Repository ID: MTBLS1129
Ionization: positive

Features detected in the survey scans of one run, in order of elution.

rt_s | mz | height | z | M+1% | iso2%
324 | 257.975 | 4.1e3 | - | - | -
324 | 229.139 | 2.8e3 | - | - | -
324 | 247.891 | 2.5e3 | - | - | -
325 | 236.999 | 2.8e3 | - | - | -
325 | 245.917 | 2.3e3 | - | - | -
325 | 415.211 | 5.9e3 | 1 | 26 | -
325 | 514.318 | 4.3e3 | - | - | -
325 | 461.270 | 3.5e3 | - | - | -
325 | 438.320 | 3.4e3 | 1 | 33 | -
325 | 380.275 | 2.2e3 | - | - | -
326 | 154.004 | 2.7e3 | - | - | -
326 | 125.086 | 2.2e3 | - | - | -
327 | 362.173 | 5.8e3 | - | - | -
327 | 325.139 | 7.4e3 | 1 | 20 | -
327 | 159.077 | 6.1e3 | - | - | -
327 | 307.129 | 5.5e3 | 1 | 17 | -
327 | 521.218 | 3.8e3 | 1 | 28 | -
327 | 230.122 | 2.7e3 | 2 | 35 | -
328 | 238.109 | 1.4e4 | 2 | 27 | -
328 | 414.322 | 9.3e3 | 1 | 23 | -
328 | 268.261 | 6.5e3 | 1 | 20 | -
328 | 482.325 | 3.9e3 | 1 | 32 | -
328 | 146.979 | 2.2e3 | - | - | -
328 | 268.264 | 5.9e3 | 1 | 23 | -
328 | 217.101 | 2.6e3 | - | - | -
328 | 219.896 | 3.8e3 | - | - | -
329 | 229.139 | 2.5e3 | - | - | -
329 | 337.235 | 3.9e3 | - | - | -
330 | 293.209 | 8.3e3 | 1 | 16 | -
330 | 395.326 | 5.3e3 | - | - | -
330 | 468.308 | 4.7e3 | 1 | 19 | -
330 | 226.145 | 3.5e3 | 2 | 31 | -
330 | 435.316 | 2.5e3 | - | - | -
330 | 370.295 | 5.0e3 | - | - | -
330 | 462.342 | 2.4e3 | - | - | -
331 | 88.953 | 1.6e4 | - | - | -
331 | 316.056 | 1.2e4 | - | - | -
331 | 280.099 | 7.8e3 | - | - | -
331 | 192.941 | 3.5e3 | - | - | -
331 | 229.143 | 3.1e3 | - | - | -
331 | 77.039 | 2.9e3 | - | - | -
331 | 204.892 | 2.1e3 | - | - | -
331 | 361.869 | 2.0e3 | - | - | -
331 | 239.969 | 9.2e3 | - | - | -
331 | 457.230 | 5.6e3 | 1 | 28 | -
331 | 311.148 | 2.6e3 | - | - | -
331 | 310.234 | 2.0e3 | - | - | -
331 | 288.920 | 2.0e3 | - | - | -
331 | 539.208 | 1.4e4 | 1 | 26 | -
331 | 256.954 | 3.5e3 | - | - | -
332 | 147.035 | 2.5e3 | - | - | -
332 | 531.268 | 2.1e3 | - | - | -
333 | 414.324 | 1.7e4 | 1 | 21 | -
333 | 256.168 | 2.9e3 | - | - | -
333 | 236.999 | 2.5e3 | - | - | -
333 | 272.200 | 6.7e3 | - | - | -
333 | 464.335 | 2.3e3 | - | - | -
334 | 318.299 | 9.2e3 | 1 | 18 | -
334 | 258.278 | 3.9e3 | 1 | 24 | -
334 | 229.139 | 2.7e3 | - | - | -
334 | 274.965 | 2.0e3 | - | - | -
334 | 478.326 | 2.1e3 | - | - | -
334 | 272.936 | 8.2e3 | - | - | -
335 | 217.104 | 2.9e3 | - | - | -
335 | 459.380 | 2.1e3 | 1 | 29 | -
336 | 149.081 | 2.5e3 | - | - | -
336 | 628.538 | 2.1e3 | - | - | -
336 | 249.918 | 2.1e3 | - | - | -
336 | 272.933 | 8.4e3 | - | - | -
336 | 426.260 | 3.4e3 | 1 | 25 | -
336 | 204.889 | 2.0e3 | - | - | -
337 | 455.382 | 1.4e4 | 1 | 25 | -
337 | 440.334 | 3.3e3 | 1 | 31 | -
337 | 216.089 | 2.0e3 | - | - | -
337 | 382.317 | 9.1e3 | 1 | 21 | -
337 | 175.131 | 6.0e3 | - | - | -
337 | 375.212 | 2.9e3 | - | - | -
337 | 399.770 | 2.4e3 | - | - | -
337 | 952.775 | 2.0e3 | - | - | -
337 | 282.907 | 4.6e3 | - | - | -
338 | 104.106 | 1.2e4 | - | - | -
338 | 253.633 | 9.0e3 | 2 | 28 | -
338 | 490.288 | 5.9e3 | 1 | 21 | -
338 | 552.261 | 3.9e3 | 1 | 27 | -
338 | 295.608 | 2.3e3 | - | - | -
338 | 371.265 | 2.2e3 | - | - | -
338 | 245.914 | 2.2e3 | - | - | -
338 | 321.130 | 3.2e3 | 1 | 21 | -
339 | 282.903 | 4.4e3 | - | - | -
339 | 603.535 | 2.7e3 | - | - | -
339 | 263.201 | 4.2e3 | - | - | -
339 | 233.077 | 2.4e3 | - | - | -
339 | 288.920 | 2.0e3 | - | - | -
340 | 396.310 | 6.2e3 | 1 | 28 | -
340 | 452.277 | 2.7e3 | - | - | -
340 | 500.275 | 3.7e3 | 1 | 28 | -
340 | 282.277 | 3.2e3 | 1 | 22 | -
341 | 257.975 | 3.8e3 | - | - | -
341 | 389.251 | 2.7e3 | - | - | -
341 | 384.296 | 3.3e3 | - | - | -
341 | 494.323 | 1.4e4 | 1 | 22 | -
341 | 542.324 | 7.0e3 | 1 | 28 | -
341 | 350.254 | 5.5e3 | 1 | 29 | 11
341 | 290.637 | 2.0e3 | - | - | -
341 | 125.085 | 2.3e3 | - | - | -
341 | 516.307 | 2.0e3 | - | - | -
342 | 282.903 | 4.3e3 | - | - | -
342 | 446.313 | 2.5e3 | - | - | -
342 | 240.965 | 2.1e3 | - | - | -
342 | 215.092 | 4.6e3 | - | - | -
342 | 260.925 | 2.8e3 | - | - | -
343 | 229.142 | 2.8e3 | - | - | -
343 | 266.935 | 2.0e3 | - | - | -
344 | 247.891 | 2.4e3 | - | - | -
344 | 518.319 | 4.9e3 | 1 | 31 | -
345 | 266.284 | 1.0e4 | - | - | -
345 | 149.059 | 4.8e3 | - | - | -
345 | 518.327 | 4.2e3 | 1 | 36 | -
345 | 322.270 | 1.4e4 | 1 | 20 | -
345 | 252.269 | 8.4e3 | 1 | 19 | -
345 | 264.268 | 6.7e3 | - | - | -
345 | 384.241 | 3.9e3 | 1 | 23 | -
345 | 126.993 | 3.5e3 | - | - | -
345 | 603.532 | 2.6e3 | - | - | -
345 | 306.300 | 2.6e3 | - | - | -
345 | 625.246 | 2.4e3 | 1 | 31 | -
345 | 441.210 | 2.2e3 | - | - | -
345 | 239.966 | 9.3e3 | - | - | -
345 | 306.296 | 2.6e3 | - | - | -
346 | 273.951 | 3.2e3 | - | - | -
346 | 245.914 | 2.0e3 | - | - | -
346 | 73.532 | 3.2e3 | - | - | -
346 | 445.338 | 2.5e3 | 1 | 22 | -
346 | 393.261 | 7.1e3 | 1 | 20 | -
346 | 509.336 | 3.0e3 | 1 | 27 | -
346 | 490.222 | 3.8e3 | - | - | -
346 | 474.253 | 3.7e3 | 1 | 32 | -
347 | 245.615 | 4.6e3 | - | - | -
347 | 447.180 | 3.0e3 | - | - | -
347 | 311.258 | 2.4e3 | - | - | -
347 | 490.352 | 7.2e3 | 1 | 32 | -
347 | 434.268 | 2.7e3 | - | - | -
347 | 126.989 | 3.9e3 | - | - | -
348 | 282.907 | 4.1e3 | - | - | -
348 | 308.615 | 5.2e3 | 2 | 35 | -
348 | 494.553 | 4.0e3 | - | - | -
348 | 595.264 | 3.1e3 | 1 | 31 | -
348 | 476.315 | 2.0e3 | - | - | -
348 | 578.277 | 1.0e4 | 1 | 28 | -
348 | 258.650 | 2.8e3 | 2 | 44 | -
348 | 300.628 | 2.2e3 | - | - | -
349 | 478.291 | 1.1e4 | 1 | 22 | -
349 | 337.272 | 5.8e3 | 1 | 23 | -
349 | 275.644 | 2.9e3 | - | - | -
349 | 400.280 | 2.0e3 | - | - | -
349 | 242.285 | 9.0e3 | 1 | 19 | -
349 | 236.999 | 2.5e3 | - | - | -
350 | 502.292 | 1.0e4 | 1 | 24 | -
350 | 482.326 | 4.4e3 | 1 | 23 | -
350 | 603.539 | 2.7e3 | - | - | -
350 | 177.953 | 2.0e3 | - | - | -
350 | 255.193 | 1.5e4 | 1 | 12 | -
350 | 266.929 | 2.0e3 | - | - | -
350 | 482.321 | 4.1e3 | 1 | 25 | -
351 | 498.356 | 1.2e4 | 1 | 24 | -
351 | 277.236 | 4.6e3 | - | - | -
351 | 240.965 | 2.1e3 | - | - | -
351 | 466.353 | 6.0e3 | - | - | -
351 | 258.278 | 5.8e3 | 1 | 20 | -
351 | 299.899 | 2.1e3 | - | - | -
351 | 304.301 | 9.6e3 | 1 | 22 | -
351 | 258.281 | 6.2e3 | 1 | 19 | -
351 | 231.907 | 4.6e3 | - | - | -
352 | 321.263 | 1.3e4 | 1 | 19 | -
352 | 325.198 | 2.1e3 | - | - | -
352 | 511.158 | 1.7e4 | 1 | 20 | 5
352 | 302.214 | 4.4e3 | - | - | -
352 | 168.023 | 2.7e3 | - | - | -
352 | 332.261 | 2.0e3 | - | - | -
352 | 387.272 | 2.0e3 | - | - | -
352 | 527.131 | 9.8e3 | 1 | 23 | 10
352 | 247.891 | 2.0e3 | - | - | -
353 | 256.299 | 4.7e3 | 1 | 21 | -
353 | 239.969 | 8.8e3 | - | - | -
353 | 384.310 | 3.5e3 | - | - | -
353 | 185.115 | 4.7e3 | - | - | -
353 | 282.903 | 4.4e3 | - | - | -
353 | 437.190 | 3.0e3 | - | - | -
353 | 261.110 | 2.5e3 | - | - | -
354 | 790.555 | 3.1e3 | 1 | 46 | -
354 | 361.272 | 5.5e3 | - | - | -
354 | 284.292 | 5.5e3 | - | - | -
354 | 391.244 | 4.0e3 | 1 | 25 | -
354 | 270.622 | 2.2e3 | - | - | -
354 | 606.556 | 2.2e3 | - | - | -
354 | 524.272 | 2.0e3 | 1 | 35 | -
354 | 284.295 | 5.4e3 | - | - | -
354 | 568.342 | 4.9e3 | 1 | 27 | -
354 | 540.238 | 2.0e3 | - | - | -
355 | 279.647 | 7.6e3 | - | - | -
